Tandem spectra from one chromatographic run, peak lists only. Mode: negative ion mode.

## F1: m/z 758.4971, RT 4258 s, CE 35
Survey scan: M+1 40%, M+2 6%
big peaks | 671.5029
mid-size peaks | 255.2560, 391.3190
small peaks | 407.4384, 409.3215, 415.1569, 417.3398, 690.4879

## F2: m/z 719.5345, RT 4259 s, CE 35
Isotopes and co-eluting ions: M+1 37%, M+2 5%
big peaks | 659.6146, 660.6840
small peaks | 628.7110

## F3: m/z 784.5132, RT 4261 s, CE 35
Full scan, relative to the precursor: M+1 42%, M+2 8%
big peaks | 697.4266, 698.4369
mid-size peaks | 415.2661, 417.2654
small peaks | 279.2437, 418.3925, 435.2037, 454.1993, 455.2990, 716.1718

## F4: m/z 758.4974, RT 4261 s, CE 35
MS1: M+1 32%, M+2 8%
big peaks | 671.5309
mid-size peaks | 391.2817
small peaks | 255.2166, 389.3172, 409.4373, 415.3116, 492.4026

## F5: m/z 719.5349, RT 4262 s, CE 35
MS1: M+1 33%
big peaks | 659.5848, 660.5897

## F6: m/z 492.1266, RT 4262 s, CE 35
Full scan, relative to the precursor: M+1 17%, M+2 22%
big peaks | 454.2144, 456.2974
mid-size peaks | 455.3835

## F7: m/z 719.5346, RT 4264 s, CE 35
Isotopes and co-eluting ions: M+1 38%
big peaks | 659.5880
small peaks | 281.3404, 282.3401

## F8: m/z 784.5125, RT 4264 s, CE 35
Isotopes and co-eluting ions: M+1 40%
big peaks | 696.9772, 697.6073
mid-size peaks | 415.1338, 417.2384
small peaks | 281.2923, 419.2959, 435.3920, 454.3150, 716.4835

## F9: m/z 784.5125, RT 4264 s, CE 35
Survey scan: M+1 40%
big peaks | 697.4069, 698.4962
mid-size peaks | 415.3096, 417.3258, 418.1981, 435.4240
small peaks | 279.3130, 282.3524, 419.1036, 436.2070

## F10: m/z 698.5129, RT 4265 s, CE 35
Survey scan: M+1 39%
big peaks | 279.2082, 280.2653, 436.4484
mid-size peaks | 437.3793
small peaks | 280.9883, 418.5008, 653.1118, 663.0825

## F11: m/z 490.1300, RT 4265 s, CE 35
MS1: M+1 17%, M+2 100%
big peaks | 454.2462
small peaks | 472.4748

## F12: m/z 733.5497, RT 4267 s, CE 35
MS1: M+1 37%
big peaks | 673.6590

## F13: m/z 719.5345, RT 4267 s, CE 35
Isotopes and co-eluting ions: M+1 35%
big peaks | 659.5650

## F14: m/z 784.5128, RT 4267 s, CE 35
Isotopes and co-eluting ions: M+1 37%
big peaks | 697.4467
mid-size peaks | 415.1069, 417.3177
small peaks | 279.2832, 435.4424, 454.2919, 716.6153

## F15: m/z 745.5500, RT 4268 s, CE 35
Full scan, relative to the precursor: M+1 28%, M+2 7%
big peaks | 685.5849
mid-size peaks | 281.1792
small peaks | 282.3488, 283.2685, 480.5406, 699.0765

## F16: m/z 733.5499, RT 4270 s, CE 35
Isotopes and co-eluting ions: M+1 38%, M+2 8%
big peaks | 673.6319

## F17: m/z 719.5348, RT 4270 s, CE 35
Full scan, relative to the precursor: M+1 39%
big peaks | 659.5882
small peaks | 255.2844, 281.3263, 283.1945

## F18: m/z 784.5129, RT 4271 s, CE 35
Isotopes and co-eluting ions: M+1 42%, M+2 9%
big peaks | 697.4041
mid-size peaks | 415.2080, 417.2842, 454.3156
small peaks | 419.4046, 435.4258, 716.5533

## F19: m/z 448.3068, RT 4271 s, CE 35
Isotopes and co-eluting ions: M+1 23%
big peaks | 404.4558
mid-size peaks | 405.4087, 412.1107, 430.4458
small peaks | 386.4008, 387.3654

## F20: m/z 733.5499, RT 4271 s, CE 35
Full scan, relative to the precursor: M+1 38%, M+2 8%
big peaks | 673.6089, 674.5447

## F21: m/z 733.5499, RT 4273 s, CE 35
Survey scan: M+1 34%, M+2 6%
big peaks | 673.6287

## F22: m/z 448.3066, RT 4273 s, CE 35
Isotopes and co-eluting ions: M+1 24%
big peaks | 404.3889, 430.3537
mid-size peaks | 355.3179, 402.3892, 405.4562
small peaks | 386.3934, 391.4419, 412.2002, 420.2226

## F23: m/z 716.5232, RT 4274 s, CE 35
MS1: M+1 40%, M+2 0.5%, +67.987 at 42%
big peaks | 255.2801, 281.2525
mid-size peaks | 253.2492, 452.3188
small peaks | 453.3461, 478.3466

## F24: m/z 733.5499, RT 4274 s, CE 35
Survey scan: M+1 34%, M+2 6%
big peaks | 673.6153, 674.6180

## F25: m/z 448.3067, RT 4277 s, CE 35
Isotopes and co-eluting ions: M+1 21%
big peaks | 404.4332, 430.5171
mid-size peaks | 355.3813, 386.4423, 402.4013, 411.8740, 429.8532

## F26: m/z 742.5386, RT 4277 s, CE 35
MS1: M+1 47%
big peaks | 281.3038, 282.2828
mid-size peaks | 279.2910, 478.3313
small peaks | 280.1838, 283.2603, 479.3420

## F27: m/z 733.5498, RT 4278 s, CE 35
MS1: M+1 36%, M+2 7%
big peaks | 673.6249, 674.6321

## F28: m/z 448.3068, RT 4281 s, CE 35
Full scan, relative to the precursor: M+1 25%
big peaks | 402.3966, 404.4240, 405.4092, 430.4879
mid-size peaks | 403.3021, 414.2919, 431.3228
small peaks | 355.2857, 387.4650, 413.0592

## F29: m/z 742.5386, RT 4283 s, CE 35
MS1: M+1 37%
big peaks | 279.2764, 460.2874, 478.4582
mid-size peaks | 277.1482, 278.3387, 480.5159, 707.0396
small peaks | 303.2665, 582.2371, 685.1342

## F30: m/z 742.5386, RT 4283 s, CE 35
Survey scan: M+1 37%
big peaks | 281.3093, 282.3116
mid-size peaks | 279.3101, 478.4352
small peaks | 283.2642, 479.4983

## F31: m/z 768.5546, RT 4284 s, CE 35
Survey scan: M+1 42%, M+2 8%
big peaks | 305.3670, 480.4460
small peaks | 331.3001, 332.2946, 484.2978, 721.8489

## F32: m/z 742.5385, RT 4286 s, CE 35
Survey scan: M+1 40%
big peaks | 279.2485, 283.3437, 478.4664
mid-size peaks | 460.3563, 477.7979, 480.4175, 545.2053, 546.8072, 558.0665
small peaks | 280.1194

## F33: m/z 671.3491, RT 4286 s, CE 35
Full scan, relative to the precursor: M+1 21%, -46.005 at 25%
big peaks | 625.1986
mid-size peaks | 397.2101, 415.2736
small peaks | 255.2267

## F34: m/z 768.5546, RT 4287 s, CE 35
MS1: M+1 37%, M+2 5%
big peaks | 305.2303
mid-size peaks | 480.3260
small peaks | 332.2162, 502.2752, 577.2188, 608.6984, 700.8424, 724.5356, 732.5275, 752.8705

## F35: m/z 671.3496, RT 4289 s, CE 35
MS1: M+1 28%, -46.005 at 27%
big peaks | 625.1895
small peaks | 397.2552, 415.2429, 625.8248

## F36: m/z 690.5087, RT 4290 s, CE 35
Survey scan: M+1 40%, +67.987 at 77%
big peaks | 227.2292, 283.3018, 452.3098, 480.1476
mid-size peaks | 424.4542, 619.2606, 621.7957, 643.0790, 654.3637, 672.5186

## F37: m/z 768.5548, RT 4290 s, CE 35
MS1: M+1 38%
big peaks | 283.3454, 305.3574
mid-size peaks | 480.4838
small peaks | 332.3636, 467.7328, 662.5339, 700.8622, 718.5711, 721.7709, 747.0483

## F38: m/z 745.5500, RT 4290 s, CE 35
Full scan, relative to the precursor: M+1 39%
big peaks | 685.5723
mid-size peaks | 281.3206, 282.3137
small peaks | 283.2998

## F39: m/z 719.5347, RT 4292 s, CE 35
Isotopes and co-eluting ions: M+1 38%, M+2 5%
big peaks | 659.5709
mid-size peaks | 282.3112
small peaks | 281.2941

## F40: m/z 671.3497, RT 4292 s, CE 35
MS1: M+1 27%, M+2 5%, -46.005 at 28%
big peaks | 625.3182
mid-size peaks | 397.2407

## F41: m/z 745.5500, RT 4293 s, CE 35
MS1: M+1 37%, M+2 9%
big peaks | 685.6802
mid-size peaks | 281.2924
small peaks | 283.3442, 699.3313

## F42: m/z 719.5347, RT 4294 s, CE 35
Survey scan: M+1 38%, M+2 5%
big peaks | 659.5616, 660.5492

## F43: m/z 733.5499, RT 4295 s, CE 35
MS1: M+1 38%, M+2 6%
big peaks | 673.5672

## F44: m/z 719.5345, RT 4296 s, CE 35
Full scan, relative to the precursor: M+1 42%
big peaks | 659.5526
mid-size peaks | 282.3415
small peaks | 256.3188, 673.1542

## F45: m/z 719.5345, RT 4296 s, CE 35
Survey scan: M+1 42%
big peaks | 659.5423, 660.5798
small peaks | 284.1567, 417.3558, 702.4838

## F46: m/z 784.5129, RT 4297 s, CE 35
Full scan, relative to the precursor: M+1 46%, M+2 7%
big peaks | 697.4323, 698.5420
mid-size peaks | 417.3071, 418.4547, 435.2208
small peaks | 282.3431, 416.2686, 419.2900, 673.6459, 741.1766

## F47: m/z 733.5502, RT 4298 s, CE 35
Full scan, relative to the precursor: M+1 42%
big peaks | 673.6063

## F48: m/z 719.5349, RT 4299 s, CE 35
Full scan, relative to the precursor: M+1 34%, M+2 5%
big peaks | 659.6776
small peaks | 281.3189, 282.3226

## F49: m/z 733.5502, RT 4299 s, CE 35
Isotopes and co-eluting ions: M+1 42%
big peaks | 673.6844, 674.6609

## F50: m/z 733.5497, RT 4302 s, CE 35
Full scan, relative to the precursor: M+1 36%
big peaks | 673.5897

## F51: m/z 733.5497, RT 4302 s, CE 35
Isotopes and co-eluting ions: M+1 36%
big peaks | 673.6406, 674.6233

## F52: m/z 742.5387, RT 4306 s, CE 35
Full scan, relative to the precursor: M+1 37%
big peaks | 281.2171, 282.2921
mid-size peaks | 279.2642, 478.4394
small peaks | 284.3063, 479.4436

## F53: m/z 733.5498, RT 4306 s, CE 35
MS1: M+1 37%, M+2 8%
big peaks | 673.6335, 674.6619

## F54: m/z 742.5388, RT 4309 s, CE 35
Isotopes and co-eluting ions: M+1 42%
big peaks | 281.2900
mid-size peaks | 279.3334, 478.2714, 479.2708
small peaks | 280.1545, 461.4391, 480.3882

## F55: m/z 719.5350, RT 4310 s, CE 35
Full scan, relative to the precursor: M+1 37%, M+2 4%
big peaks | 659.5833, 660.6344

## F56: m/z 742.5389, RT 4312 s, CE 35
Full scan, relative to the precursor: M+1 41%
big peaks | 281.3279
mid-size peaks | 279.3300, 478.4405
small peaks | 283.3515

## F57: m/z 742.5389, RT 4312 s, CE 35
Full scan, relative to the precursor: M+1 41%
big peaks | 281.2769, 282.3082
mid-size peaks | 279.2935, 478.4684, 479.3306
small peaks | 280.2396, 480.4710

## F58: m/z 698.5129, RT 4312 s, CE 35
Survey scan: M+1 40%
big peaks | 279.2912
mid-size peaks | 436.3641, 662.1968
small peaks | 281.2917, 418.4885

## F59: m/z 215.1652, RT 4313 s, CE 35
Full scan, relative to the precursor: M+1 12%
big peaks | 141.0561, 169.0908, 197.1121
mid-size peaks | 127.0170, 171.1449
small peaks | 71.0181, 195.1183

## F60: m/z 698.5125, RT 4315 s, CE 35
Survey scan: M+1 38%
big peaks | 279.3309, 436.3829
small peaks | 418.4208, 651.9875, 679.8685

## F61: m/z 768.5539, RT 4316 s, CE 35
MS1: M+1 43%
big peaks | 283.2489, 305.3713
mid-size peaks | 480.4671
small peaks | 279.2866, 307.3524, 700.5455, 707.5364, 722.3384, 731.9171, 735.6216

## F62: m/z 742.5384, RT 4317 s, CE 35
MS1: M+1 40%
big peaks | 279.2938, 460.4725, 478.3736
mid-size peaks | 282.2271, 307.3717, 480.4444, 602.2038, 698.4163, 702.1979, 706.3879

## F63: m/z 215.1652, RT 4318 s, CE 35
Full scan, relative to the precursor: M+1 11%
big peaks | 141.1276, 169.1014, 197.1593
mid-size peaks | 127.0985, 171.1203
small peaks | 70.9964

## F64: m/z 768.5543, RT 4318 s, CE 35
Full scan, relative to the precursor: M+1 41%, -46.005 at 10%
big peaks | 283.3034, 305.2747
mid-size peaks | 480.4417
small peaks | 279.2080, 392.1281, 462.3445, 720.2727, 724.1969, 730.0657, 732.4221

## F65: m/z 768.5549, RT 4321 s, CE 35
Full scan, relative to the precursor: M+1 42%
big peaks | 283.3110, 305.3683, 480.4487
mid-size peaks | 255.2203
small peaks | 331.3999, 513.2480, 522.2352, 722.1212

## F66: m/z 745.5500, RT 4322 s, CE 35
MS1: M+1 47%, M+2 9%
big peaks | 685.6142
mid-size peaks | 281.1070, 283.3347
small peaks | 681.2269

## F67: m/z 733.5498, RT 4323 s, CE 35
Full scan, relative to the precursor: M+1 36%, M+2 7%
big peaks | 673.5936

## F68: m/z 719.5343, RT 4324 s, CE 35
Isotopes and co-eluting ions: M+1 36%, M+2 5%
big peaks | 659.5521
mid-size peaks | 282.3153
small peaks | 255.3194, 281.3409

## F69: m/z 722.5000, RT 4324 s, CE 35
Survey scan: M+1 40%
big peaks | 661.7977, 662.6538
mid-size peaks | 660.9772
small peaks | 255.1156

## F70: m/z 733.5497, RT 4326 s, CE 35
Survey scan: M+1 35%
big peaks | 673.5958

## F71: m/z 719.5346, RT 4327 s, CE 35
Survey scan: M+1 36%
big peaks | 659.5287
small peaks | 467.0062

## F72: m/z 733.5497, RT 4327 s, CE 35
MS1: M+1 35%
big peaks | 673.6564, 674.6028

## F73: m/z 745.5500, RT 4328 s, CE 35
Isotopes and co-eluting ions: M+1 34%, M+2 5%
big peaks | 685.5640
small peaks | 279.1797, 686.2166, 699.2698

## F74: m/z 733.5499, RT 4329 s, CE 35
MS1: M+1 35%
big peaks | 673.6143

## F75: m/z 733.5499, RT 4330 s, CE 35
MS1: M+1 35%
big peaks | 673.6156, 674.5844

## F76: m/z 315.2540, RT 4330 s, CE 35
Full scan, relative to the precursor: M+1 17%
big peaks | 271.1951, 297.2794
mid-size peaks | 267.2417, 269.1945, 295.3353
small peaks | 155.1029, 237.1942, 255.2962, 279.2966, 311.1647

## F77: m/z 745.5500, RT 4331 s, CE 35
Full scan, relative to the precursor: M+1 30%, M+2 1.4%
big peaks | 685.6719
mid-size peaks | 282.3018, 283.2849

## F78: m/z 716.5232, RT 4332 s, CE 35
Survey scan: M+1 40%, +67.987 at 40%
big peaks | 255.3199, 281.3349
mid-size peaks | 452.3934
small peaks | 283.3170, 478.5263

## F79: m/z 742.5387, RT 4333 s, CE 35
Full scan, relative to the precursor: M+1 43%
big peaks | 281.2721
mid-size peaks | 279.3434, 478.3801
small peaks | 725.8220

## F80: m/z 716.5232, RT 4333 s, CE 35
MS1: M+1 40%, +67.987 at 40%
big peaks | 255.2825, 281.2462
mid-size peaks | 282.3063, 452.3141
small peaks | 283.3169, 434.4203, 478.4052, 480.3726

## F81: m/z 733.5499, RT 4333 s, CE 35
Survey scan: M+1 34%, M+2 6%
big peaks | 673.6164, 674.6176

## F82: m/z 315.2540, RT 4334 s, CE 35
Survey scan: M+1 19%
big peaks | 297.3531
mid-size peaks | 141.1031, 271.0727, 295.3095
small peaks | 154.9753, 225.2594, 251.2160, 254.0852, 279.1387, 311.2344

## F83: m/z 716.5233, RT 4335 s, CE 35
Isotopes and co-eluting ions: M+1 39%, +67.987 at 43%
big peaks | 255.2515, 281.2658
mid-size peaks | 253.2461, 452.3167, 478.3812
small peaks | 434.4033

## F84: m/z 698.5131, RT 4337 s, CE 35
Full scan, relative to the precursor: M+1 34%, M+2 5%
big peaks | 279.2728, 436.3694
small peaks | 281.3221, 418.3171, 648.7764

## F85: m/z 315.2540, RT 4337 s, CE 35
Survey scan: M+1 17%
big peaks | 297.2375
mid-size peaks | 155.0392, 255.3019, 269.2520, 271.1282, 295.2552, 298.3626
small peaks | 141.0534, 171.2023, 279.2269

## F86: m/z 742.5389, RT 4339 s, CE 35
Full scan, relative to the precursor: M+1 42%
big peaks | 283.3247, 478.4333
mid-size peaks | 460.3339, 480.4189
small peaks | 277.3316, 355.0203, 417.4326, 500.1304, 701.9557, 706.3602

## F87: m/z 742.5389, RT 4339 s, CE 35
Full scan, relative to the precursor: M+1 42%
big peaks | 281.3133, 282.3007
mid-size peaks | 280.3397, 478.3415, 479.3851
small peaks | 283.1551, 284.1859

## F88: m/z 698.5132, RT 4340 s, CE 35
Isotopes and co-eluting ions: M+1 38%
big peaks | 279.2903, 436.4688
mid-size peaks | 417.7198
small peaks | 418.4948, 679.8133

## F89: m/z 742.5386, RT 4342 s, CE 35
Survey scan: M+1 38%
big peaks | 281.2573
mid-size peaks | 478.3680

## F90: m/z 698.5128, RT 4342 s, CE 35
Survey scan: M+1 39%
big peaks | 279.2749, 436.3598
small peaks | 281.1998, 418.1158, 648.8953

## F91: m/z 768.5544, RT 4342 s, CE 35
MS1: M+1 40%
big peaks | 283.3052, 305.2637
mid-size peaks | 480.3994
small peaks | 307.3733, 462.5565, 502.4293, 663.5899, 707.9234, 722.6795

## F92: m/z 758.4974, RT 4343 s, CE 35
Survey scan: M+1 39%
big peaks | 671.4014
mid-size peaks | 391.3423, 409.3127, 415.2725
small peaks | 417.3279, 672.0484

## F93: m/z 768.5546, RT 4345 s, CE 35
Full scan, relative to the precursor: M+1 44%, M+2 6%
big peaks | 283.3416, 305.2803
mid-size peaks | 480.4030
small peaks | 306.2504, 566.2725, 662.5745, 708.5888

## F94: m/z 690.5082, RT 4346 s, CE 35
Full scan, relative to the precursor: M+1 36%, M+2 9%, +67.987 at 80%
big peaks | 255.3011, 283.2215
mid-size peaks | 227.2143, 452.4948, 480.4022
small peaks | 628.7194, 672.1428

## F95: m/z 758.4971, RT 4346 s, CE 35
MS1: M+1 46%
big peaks | 671.3820
mid-size peaks | 391.2145
small peaks | 279.2261, 409.2531, 417.2744, 736.2173

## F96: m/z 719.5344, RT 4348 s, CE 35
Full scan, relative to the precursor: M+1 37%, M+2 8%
big peaks | 659.5742
small peaks | 255.2175, 281.2774

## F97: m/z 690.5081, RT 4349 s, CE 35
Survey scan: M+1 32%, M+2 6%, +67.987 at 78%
big peaks | 227.1055, 255.2848
mid-size peaks | 452.4305
small peaks | 434.4792, 480.4705, 632.6393, 644.4465, 672.3035

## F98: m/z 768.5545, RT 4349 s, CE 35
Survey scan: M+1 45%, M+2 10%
big peaks | 305.3527
mid-size peaks | 281.2123, 480.3812
small peaks | 282.3535, 484.3577, 570.8357, 637.4293, 652.3464, 737.2646

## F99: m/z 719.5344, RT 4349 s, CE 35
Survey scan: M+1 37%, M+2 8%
big peaks | 659.5674, 660.5720
small peaks | 282.2213, 702.3314

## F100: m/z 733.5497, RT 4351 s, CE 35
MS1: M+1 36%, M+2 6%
big peaks | 673.6253

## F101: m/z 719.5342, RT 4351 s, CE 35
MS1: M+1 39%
big peaks | 659.5836

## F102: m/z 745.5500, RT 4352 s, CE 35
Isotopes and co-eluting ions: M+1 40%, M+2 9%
big peaks | 685.6851
small peaks | 283.2190, 569.8918, 683.1310

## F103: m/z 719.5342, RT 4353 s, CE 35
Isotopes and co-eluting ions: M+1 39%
big peaks | 659.5674, 660.6030

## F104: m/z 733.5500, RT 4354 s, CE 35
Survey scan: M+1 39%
big peaks | 673.6111

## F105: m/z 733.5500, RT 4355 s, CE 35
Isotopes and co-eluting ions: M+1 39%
big peaks | 673.6518, 674.5803

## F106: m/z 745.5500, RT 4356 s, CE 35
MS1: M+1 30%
big peaks | 282.3307, 685.6582
mid-size peaks | 283.1487
small peaks | 419.4460, 461.1673, 665.3881

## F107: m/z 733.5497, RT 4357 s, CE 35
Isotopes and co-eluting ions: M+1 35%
big peaks | 673.5848
small peaks | 645.7202

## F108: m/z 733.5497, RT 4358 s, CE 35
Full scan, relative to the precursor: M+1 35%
big peaks | 673.6329, 674.6439

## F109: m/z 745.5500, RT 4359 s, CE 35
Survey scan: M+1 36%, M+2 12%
big peaks | 685.6903
mid-size peaks | 281.1887, 282.1311
small peaks | 280.2477, 283.2849, 420.0556, 480.4307, 724.6601, 727.5967

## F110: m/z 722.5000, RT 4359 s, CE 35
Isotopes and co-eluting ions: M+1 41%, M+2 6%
big peaks | 661.6646, 662.5670
small peaks | 676.1390, 679.4981

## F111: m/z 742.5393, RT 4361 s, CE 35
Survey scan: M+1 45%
big peaks | 281.3080, 282.2990
mid-size peaks | 279.3256, 478.3218
small peaks | 283.3080, 479.3859

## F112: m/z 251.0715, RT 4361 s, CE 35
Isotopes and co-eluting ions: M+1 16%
big peaks | 148.9436, 165.0118, 205.8466, 207.1245, 208.1953, 209.2579, 214.8226, 222.1419, 223.0807
mid-size peaks | 179.0132

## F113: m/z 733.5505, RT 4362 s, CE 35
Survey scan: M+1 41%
big peaks | 673.6332, 674.6481

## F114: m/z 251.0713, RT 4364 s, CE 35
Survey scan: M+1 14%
big peaks | 223.1120, 251.0739
mid-size peaks | 207.1225, 208.1905, 222.1396
small peaks | 148.9232, 179.0472, 206.0993, 209.1260, 214.8805

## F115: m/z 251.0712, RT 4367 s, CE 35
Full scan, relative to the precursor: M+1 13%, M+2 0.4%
big peaks | 194.1509, 207.2180, 208.0839, 209.0602, 222.1002, 222.9959
mid-size peaks | 124.9371, 150.1922, 179.1320, 196.1791

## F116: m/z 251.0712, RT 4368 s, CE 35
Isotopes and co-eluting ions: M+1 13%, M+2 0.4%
big peaks | 251.0727
mid-size peaks | 207.0955, 208.0493, 222.0030, 223.1334
small peaks | 179.1248, 193.0650, 206.1238, 209.1391, 224.0309

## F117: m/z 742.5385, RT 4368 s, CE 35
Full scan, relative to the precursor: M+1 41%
big peaks | 281.2590
mid-size peaks | 279.3404, 478.4832
small peaks | 283.3380, 479.3890

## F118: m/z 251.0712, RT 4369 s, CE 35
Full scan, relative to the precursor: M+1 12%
big peaks | 207.1198, 208.1583, 209.1132, 222.1095, 223.1390, 224.1460
mid-size peaks | 146.0293, 179.1382, 181.1538, 206.1846

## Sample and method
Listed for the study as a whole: food metagenome, blank sample
MS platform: LTQ-FT (Thermo Fisher Scientific)
Sample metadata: organism: food metagenome; food: Cheeses (processed)
Data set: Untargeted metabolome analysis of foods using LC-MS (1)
